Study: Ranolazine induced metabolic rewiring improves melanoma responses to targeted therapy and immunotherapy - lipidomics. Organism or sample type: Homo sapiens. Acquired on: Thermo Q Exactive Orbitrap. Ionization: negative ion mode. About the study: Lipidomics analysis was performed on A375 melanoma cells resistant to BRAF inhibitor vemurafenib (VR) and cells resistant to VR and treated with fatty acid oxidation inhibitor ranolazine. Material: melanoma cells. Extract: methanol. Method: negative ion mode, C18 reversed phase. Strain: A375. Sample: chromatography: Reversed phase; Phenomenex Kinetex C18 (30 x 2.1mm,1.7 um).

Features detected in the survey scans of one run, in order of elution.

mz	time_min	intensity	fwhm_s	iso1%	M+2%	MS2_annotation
134.8935	0.18	1.1e7	3	-	-
136.8906	0.18	4.2e6	3	-	-
275.0175	0.18	3.3e6	3	-	-
606.0747	0.18	2.8e6	3	-	-
184.9849	0.18	8.7e5	3	-	-
338.9889	0.18	8.1e5	2	-	-
195.0504	0.21	1.3e7	4	-	-
306.0767	0.21	5.9e6	4	-	-
146.0448	0.21	3.7e6	4	-	-
216.9280	0.21	1.2e6	5	-	-
328.0587	0.21	1.1e6	5	-	-
296.9994	0.21	7.8e5	5	-	-
198.9173	0.21	6.1e5	5	-	-
191.0191	0.21	5.0e5	3	-	-
270.7981	0.22	1.5e7	4	-	-
154.9272	0.22	5.6e6	5	-	-
234.8686	0.22	5.5e6	5	-	-
236.8657	0.22	3.6e6	5	-	-
410.7419	0.22	3.3e6	4	-	-
468.7005	0.22	3.2e6	4	-	-
412.7390	0.22	2.4e6	4	-	-
156.9243	0.22	2.1e6	5	-	-
408.7449	0.22	2.0e6	4	-	-
296.8216	0.22	1.5e6	5	-	-
350.8035	0.22	7.6e5	5	-	-
136.9165	0.22	7.0e5	5	-	-
352.7999	0.22	6.1e5	4	-	-
168.0269	0.22	5.8e5	6	-	-
238.8628	0.22	5.6e5	6	-	-
278.8585	0.22	5.1e5	6	-	-
145.0607	0.22	2.5e5	8	-	-
258.9134	0.25	5.5e6	8	-	-
316.8900	0.25	5.1e6	6	-	-
314.8931	0.25	4.8e6	7	-	-
256.9343	0.25	4.1e6	7	-	-
292.8456	0.25	4.0e6	5	-	-
290.8486	0.25	3.1e6	5	-	-
396.8960	0.25	2.5e6	7	-	-
398.8752	0.25	2.3e6	7	-	-
478.8993	0.25	2.2e6	6	-	-
398.8931	0.25	2.2e6	7	-	-
316.8721	0.25	2.2e6	8	-	-
480.8965	0.25	2.1e6	6	-	-
294.8425	0.25	1.9e6	5	-	-
260.9105	0.25	1.8e6	8	-	-
232.8895	0.25	1.8e6	6	-	-
538.8553	0.25	1.7e6	5	-	-
234.8865	0.25	1.6e6	6	-	-
620.8592	0.25	1.6e6	5	-	-
318.8691	0.25	1.5e6	8	-	-
318.8870	0.25	1.4e6	7	-	-
536.8580	0.25	1.4e6	6	-	-
678.8173	0.25	1.2e6	5	-	-
374.8487	0.25	1.2e6	6	-	-
374.8308	0.25	1.2e6	6	-	-
596.8144	0.25	1.1e6	5	-	-
456.8520	0.25	1.1e6	6	-	-
514.8106	0.25	1.1e6	6	-	-
174.9302	0.25	1.1e6	7	-	-
456.8341	0.25	9.9e5	6	-	-
376.8277	0.25	9.8e5	7	-	-
372.8517	0.25	9.7e5	6	-	-
458.8312	0.25	9.7e5	6	-	-
454.8549	0.25	9.2e5	5	-	-
654.7722	0.25	8.6e5	5	-	-
540.8525	0.25	8.5e5	5	-	-
176.9272	0.25	8.0e5	6	-	-
342.9308	0.25	8.0e5	6	-	-
482.8936	0.25	7.6e5	6	-	-
594.8169	0.25	7.5e5	5	-	-
512.8134	0.25	7.4e5	5	-	-
656.7695	0.25	7.1e5	5	-	-
598.8119	0.25	6.6e5	5	-	-
630.7282	0.25	6.4e5	4	-	-
538.8368	0.25	6.3e5	5	-	-
574.7665	0.25	6.3e5	4	-	-
318.8512	0.25	6.3e5	7	-	-
176.9093	0.25	5.9e5	8	-	-
236.8836	0.25	5.6e5	5	-	-
458.8491	0.25	5.1e5	5	-	-
376.8101	0.25	4.6e5	7	-	-
514.7923	0.25	4.5e5	5	-	-
434.7682	0.25	4.1e5	6	-	-
378.8249	0.25	4.1e5	5	-	-
296.8395	0.25	3.8e5	7	-	-
436.7661	0.25	3.8e5	6	-	-
378.8067	0.25	3.4e5	7	-	-
490.6828	0.25	3.2e5	6	-	-
135.0301	0.25	2.6e5	7	-	-
362.9821	0.26	1.1e7	7	9	32
282.9580	0.26	8.6e6	7	-	-
280.9788	0.26	8.4e6	7	-	-
338.9374	0.26	7.7e6	7	-	-
444.9851	0.26	7.1e6	7	-	-
364.9610	0.26	5.2e6	7	-	-
526.9882	0.26	5.0e6	7	15	-
420.9407	0.26	4.9e6	7	-	-
340.9342	0.26	4.6e6	7	-	-
178.9719	0.26	4.4e6	8	-	-
340.9168	0.26	4.2e6	7	-	-
502.9440	0.26	3.7e6	6	-	-
422.9199	0.26	3.5e6	7	-	-
608.9917	0.26	3.3e6	7	17	30
198.9750	0.26	3.2e6	7	-	-
446.9643	0.26	2.9e6	7	9	-
584.9470	0.26	2.8e6	7	-	-
422.9378	0.26	2.8e6	6	-	-
282.9757	0.26	2.7e6	7	-	-
258.9313	0.26	2.7e6	7	-	-
446.9822	0.26	2.4e6	7	9	-
504.9413	0.26	2.3e6	7	-	-
560.9025	0.26	2.1e6	6	-	-
504.9229	0.26	2.0e6	7	-	-
562.8997	0.26	2.0e6	6	-	-
528.9670	0.26	1.6e6	6	-	-
480.8784	0.26	1.6e6	6	-	-
342.9135	0.26	1.6e6	8	-	-
400.8722	0.26	1.4e6	6	-	-
181.0711	0.26	1.4e6	6	-	-
200.9541	0.26	1.4e6	7	-	-
702.8618	0.26	1.3e6	6	-	-
618.8611	0.26	1.3e6	5	-	-
260.9759	0.26	1.1e6	8	-	-
200.9720	0.26	1.1e6	7	-	-
482.8755	0.26	9.9e5	6	-	-
298.9319	0.26	7.4e5	7	-	-
400.8902	0.26	6.1e5	5	-	-
380.9359	0.26	5.1e5	11	-	-
724.8259	0.26	4.7e5	6	-	-
646.9030	0.26	4.7e5	4	-	-
462.9381	0.26	4.2e5	5	-	-
660.8788	0.26	4.1e5	5	-	-
636.8332	0.26	3.6e5	5	-	-
658.8794	0.26	3.6e5	6	-	-
354.9114	0.26	3.5e5	7	-	-
462.9566	0.26	3.5e5	6	-	-
622.7726	0.26	3.4e5	5	-	-
554.8293	0.26	3.2e5	8	-	-
742.8806	0.26	3.2e5	6	-	-
667.9535	0.26	3.0e5	5	-	-
496.8707	0.26	3.0e5	6	-	-
800.8394	0.26	3.0e5	5	-	-
414.8508	0.26	2.8e5	6	-	-
250.0309	0.26	2.8e5	5	-	-
646.8615	0.26	2.7e5	5	-	-
414.8669	0.26	2.4e5	5	-	-
330.8670	0.26	2.3e5	10	-	-
134.0461	0.26	2.0e5	10	-	-
454.7713	0.26	2.0e5	6	-	-
587.9489	0.26	1.9e5	5	-	-
348.9662	0.26	1.8e5	8	-	-
141.0158	0.28	5.9e7	9	4	1
387.0264	0.28	2.8e7	7	11	3
305.0233	0.28	2.4e7	7	8	2
469.0295	0.28	1.7e7	7	14	3
223.0197	0.28	1.3e7	7	6	-
551.0328	0.28	9.4e6	7	17	4
633.0360	0.28	5.4e6	6	17	4
715.0393	0.28	2.4e6	6	25	-
690.9947	0.28	2.1e6	6	18	27
485.0036	0.28	1.2e6	6	-	-
403.0004	0.28	1.1e6	7	-	-
748.9534	0.28	1.1e6	6	-	-
542.9623	0.28	1.0e6	6	-	-
567.0065	0.28	9.6e5	6	-	-
772.9979	0.28	9.5e5	6	-	-
797.0423	0.28	9.3e5	6	26	-
666.8672	0.28	9.0e5	6	21	69
460.9591	0.28	8.9e5	6	-	-
608.9084	0.28	8.7e5	6	-	-
690.9115	0.28	8.4e5	6	-	-
750.9508	0.28	7.2e5	6	-	-
518.9178	0.28	7.2e5	6	-	-
649.0099	0.28	7.2e5	6	-	-
600.9209	0.28	6.5e5	6	-	-
624.9652	0.28	6.1e5	7	-	-
830.9568	0.28	6.1e5	6	-	-
714.9559	0.28	6.0e5	7	-	-
706.9686	0.28	5.9e5	6	-	-
378.9559	0.28	5.8e5	7	-	-
320.9973	0.28	5.7e5	7	-	-
682.9238	0.28	5.7e5	5	-	-
748.8703	0.28	5.7e5	6	-	-
502.8605	0.28	5.3e5	7	-	-
772.9147	0.28	5.1e5	6	-	-
520.9152	0.28	4.7e5	6	-	-
879.0452	0.28	4.2e5	5	-	-
855.0014	0.28	4.2e5	6	-	-
832.9538	0.28	4.0e5	5	-	-
830.8736	0.28	4.0e5	6	-	-
356.8913	0.28	4.0e5	6	-	-
520.8957	0.28	3.7e5	6	-	-
438.8936	0.28	3.7e5	6	-	-
750.8704	0.28	3.5e5	5	-	-
731.0131	0.28	3.4e5	7	-	-
544.9593	0.28	3.3e5	6	-	-
774.9954	0.28	3.3e5	5	-	-
494.8733	0.28	3.3e5	6	-	-
888.8330	0.28	3.2e5	5	-	-
764.9273	0.28	3.2e5	6	-	-
684.9234	0.28	3.2e5	6	-	-
706.8853	0.28	3.1e5	5	-	-
356.9085	0.28	3.0e5	6	-	-
718.8365	0.28	3.0e5	5	-	-
832.8727	0.28	2.9e5	5	-	-
808.8278	0.28	2.9e5	6	-	-
296.9526	0.28	2.7e5	6	-	-
380.9530	0.28	2.7e5	6	-	-
600.8379	0.28	2.7e5	5	-	-
626.9652	0.28	2.5e5	5	-	-
682.8408	0.28	2.4e5	5	-	-
774.9141	0.28	2.2e5	5	-	-
878.9616	0.28	2.2e5	5	-	-
648.9263	0.28	2.1e5	6	-	-
646.8184	0.28	2.1e5	6	-	-
764.8458	0.28	1.9e5	5	-	-
345.0157	0.31	9.3e5	7	-	-
632.9527	0.31	7.7e5	7	-	-
427.0191	0.31	6.6e5	7	-	-
373.0108	0.31	5.9e5	7	-	-
320.9714	0.31	5.4e5	8	-	-
509.0220	0.31	5.3e5	5	-	-
402.9745	0.31	4.4e5	6	-	-
444.9017	0.31	4.0e5	7	-	-
484.9776	0.31	4.0e5	7	-	-
455.0141	0.31	3.9e5	7	-	-
610.9053	0.31	3.7e5	7	-	-
796.9594	0.31	3.6e5	6	-	-
692.9098	0.31	3.5e5	7	-	-
528.9019	0.31	3.5e5	6	-	-
156.9899	0.31	3.1e5	9	-	-
537.0170	0.31	3.1e5	6	-	-
422.8545	0.31	2.5e5	6	-	-
296.9268	0.31	2.4e5	7	-	-
298.9238	0.31	2.3e5	5	-	-
378.9303	0.31	2.3e5	5	-	-
460.9339	0.31	2.3e5	5	-	-
602.8359	0.31	1.9e5	4	-	-
576.7928	0.31	1.7e5	5	-	-
165.0272	0.33	5.7e5	6	-	-
411.0376	0.33	5.3e5	6	-	-
291.0077	0.33	4.8e5	6	-	-
329.0345	0.33	3.7e5	6	-	-
386.9432	0.33	3.4e5	6	-	-
247.0312	0.33	3.2e5	5	-	-
493.0409	0.33	3.0e5	5	-	-
127.0001	0.33	2.6e5	7	-	-
619.0202	0.33	2.5e5	5	-	-
492.9911	0.33	2.2e5	5	-	-
241.0730	0.36	2.7e5	6	-	-
189.0387	0.36	2.4e5	4	-	-
168.0018	0.39	1.9e5	6	-	-
134.8936	0.50	7.4e5	2	-	-
136.8906	0.50	2.7e5	2	-	-
217.0027	0.77	9.1e5	116	-	-
234.9757	0.77	1.1e6	99	-	-
158.9745	0.77	4.2e5	17	-	-
417.1556	0.78	3.5e7	15	25	4
403.1401	0.78	6.7e5	15	24	-
393.1113	0.78	3.3e5	11	24	34
457.0599	0.78	2.2e5	13	29	-
134.8935	0.85	4.6e5	30	-	-
235.9735	1.07	1.6e6	99	-	-
236.9713	1.16	4.4e5	99	-	-
201.0250	1.17	2.9e5	108	-	-
239.0596	1.27	2.1e5	10	-	-
223.0281	1.27	5.0e5	10	3	10
232.9754	1.52	1.7e5	2	-	-
525.6657	1.62	2.2e5	3	46	-
265.1481	1.65	7.4e5	9	13	4
158.9745	1.68	4.9e5	13	-	-
488.0656	1.69	9.2e6	3	26	35
551.0614	1.69	6.3e5	3	28	34
648.0488	1.69	4.4e5	3	41	41
171.1382	1.69	3.6e5	128	-	-
297.1532	1.70	7.7e5	4	17	1
309.1745	1.78	2.6e5	7	15	-
353.2007	1.82	2.0e5	6	16	-
311.1690	1.84	2.2e6	4	19	5
619.2896	1.84	1.9e5	3	34	8
388.1558	1.92	1.2e6	4	27	4
269.2125	1.93	1.8e6	14	18	2
293.1796	1.93	4.2e5	4	14	4
325.1846	1.96	2.6e6	4	19	4
158.9746	1.96	5.3e5	6	-	-
343.1705	2.01	4.6e5	4	25	3
199.1699	2.02	1.1e6	15	14	-
271.2281	2.03	1.7e5	29	17	-
158.9746	2.04	5.9e5	5	-	-
243.8993	2.05	6.3e5	49	-	-
295.2281	2.05	4.5e5	12	21	-
283.2283	2.06	4.0e5	11	18	-
339.2002	2.08	1.6e6	3	19	5
244.8972	2.08	1.9e5	48	-	-
500.2789	2.10	3.8e5	5	25	-
431.3017	2.14	6.3e5	5	24	-
299.2593	2.14	2.0e5	22	-	-
433.3179	2.14	1.9e5	10	28	-
225.1858	2.16	3.1e5	10	15	-
205.1594	2.17	3.3e5	4	15	-
297.2437	2.20	2.5e6	9	20	2	C18H33O3-
599.3210	2.20	6.8e5	3	31	7	LPI 18:0, C27H53O12P [M-H]-
158.9746	2.20	6.2e5	9	-	-
213.1857	2.20	6.2e5	17	14	-
524.2996	2.20	3.7e5	3	26	-
554.3469	2.20	6.2e5	6	30	6
473.2832	2.23	2.7e5	3	30	8
580.3627	2.26	3.6e5	6	35	7
331.2130	2.26	2.3e5	3	19	-
317.1972	2.28	2.7e5	4	17	-
478.2943	2.29	4.4e5	5	25	-	LPE 18:1, C23H46NO7P [M-H]-
303.1816	2.29	2.8e5	3	18	-
361.2600	2.30	3.8e6	3	21	3
158.9746	2.30	1.0e6	7	-	-
239.2016	2.30	3.8e5	5	15	-
289.1660	2.31	2.7e5	3	14	-
275.1504	2.32	2.0e5	4	14	-
301.2176	2.33	8.5e5	3	22	2
227.2014	2.34	6.5e6	4	16	1
436.2837	2.34	3.6e5	3	24	-
327.2333	2.42	1.6e6	3	24	2
253.2173	2.43	5.1e6	4	17	1
582.3783	2.43	3.0e5	4	32	7
463.3281	2.45	1.8e5	3	25	-
325.2750	2.46	2.2e5	11	19	-
480.3099	2.47	7.9e5	3	26	5
389.3099	2.47	6.1e5	18	24	-
303.2331	2.47	7.8e6	3	23	2
241.2172	2.47	4.1e6	5	16	1
245.8948	2.47	2.5e5	49	-	-
279.2330	2.49	2.9e6	4	20	2
465.3046	2.50	1.1e6	4	28	-
146.9649	2.50	7.1e5	109	-	-
341.2699	2.50	2.9e5	4	27	-
381.3375	2.50	2.8e5	13	31	-
571.4947	2.51	2.9e5	7	47	-
173.0447	2.52	2.3e5	11	-	-
389.2910	2.54	1.7e8	10	24	4
365.2464	2.54	4.8e6	4	21	34
329.2488	2.54	2.9e6	3	27	3
375.2754	2.54	2.7e6	5	21	3
667.5332	2.54	1.3e6	3	42	11
362.2676	2.54	5.8e5	10	17	-
659.5478	2.54	5.7e5	3	39	-
666.5363	2.54	3.2e5	4	-	-
583.4944	2.54	2.5e5	5	45	-
557.4788	2.54	2.4e5	5	35	-
265.1481	2.54	2.4e5	5	-	-
311.1687	2.54	1.7e5	11	-	-
267.2331	2.54	1.3e6	5	20	-
159.9746	2.54	3.8e5	30	-	-
239.0594	2.54	3.2e5	5	-	-
158.9745	2.55	3.1e6	30	-	-
223.0280	2.55	7.1e5	4	-	-
429.1951	2.55	6.4e5	11	34	-
455.1917	2.56	5.2e5	12	-	-
464.3151	2.56	3.6e5	4	36	-
156.9800	2.57	1.8e5	27	-	-
255.2328	2.60	1.3e8	4	18	1
585.5102	2.60	1.1e7	4	40	8	C35H69O6-
337.2363	2.60	2.3e6	4	23	2
533.4553	2.60	5.7e5	3	30	-
903.4641	2.60	3.7e5	3	102	-
270.1654	2.60	3.3e5	4	-	-
340.2105	2.60	3.1e5	4	-	-
323.2206	2.60	2.3e5	6	20	-
431.1947	2.60	2.0e5	5	-	-
353.2102	2.60	1.9e5	4	-	-
432.1921	2.60	1.8e5	4	-	-
415.3067	2.61	1.5e6	5	26	-
305.2486	2.61	5.5e5	6	27	-
355.2854	2.61	2.4e5	6	32	-
281.2487	2.65	1.6e7	4	19	2
611.5260	2.65	1.0e6	4	45	-
141.0158	2.65	5.0e5	7	6	-
363.2522	2.65	3.2e5	4	20	-
331.2645	2.65	1.8e6	3	27	3
491.3591	2.65	1.8e5	3	-	-
242.1762	2.68	2.1e5	3	-	-
353.3061	2.68	1.7e5	7	32	-
243.8992	2.69	6.0e5	10	-	-
390.3106	2.69	2.0e5	2	-	-
269.2487	2.69	3.5e6	5	17	-
245.8946	2.69	2.0e5	10	-	-
481.2470	2.69	2.0e5	2	50	-
369.3014	2.70	4.3e5	5	23	-
423.3849	2.70	3.3e5	10	31	-
599.5259	2.70	1.7e5	8	56	-
307.2644	2.71	3.8e5	4	20	-
357.2802	2.72	3.7e5	4	24	-
313.0788	2.72	2.1e5	4	-	-
435.2026	2.72	2.0e5	57	31	-
417.3224	2.73	1.4e8	5	26	4
393.2780	2.73	6.3e6	4	21	30
613.5416	2.73	5.0e6	4	40	8	C37H73O6-
403.3068	2.73	2.6e6	10	24	4
723.5962	2.73	6.6e5	3	-	-
715.6103	2.73	5.0e5	3	57	-
627.5576	2.73	3.2e5	5	43	-
420.2972	2.73	2.7e5	5	23	-
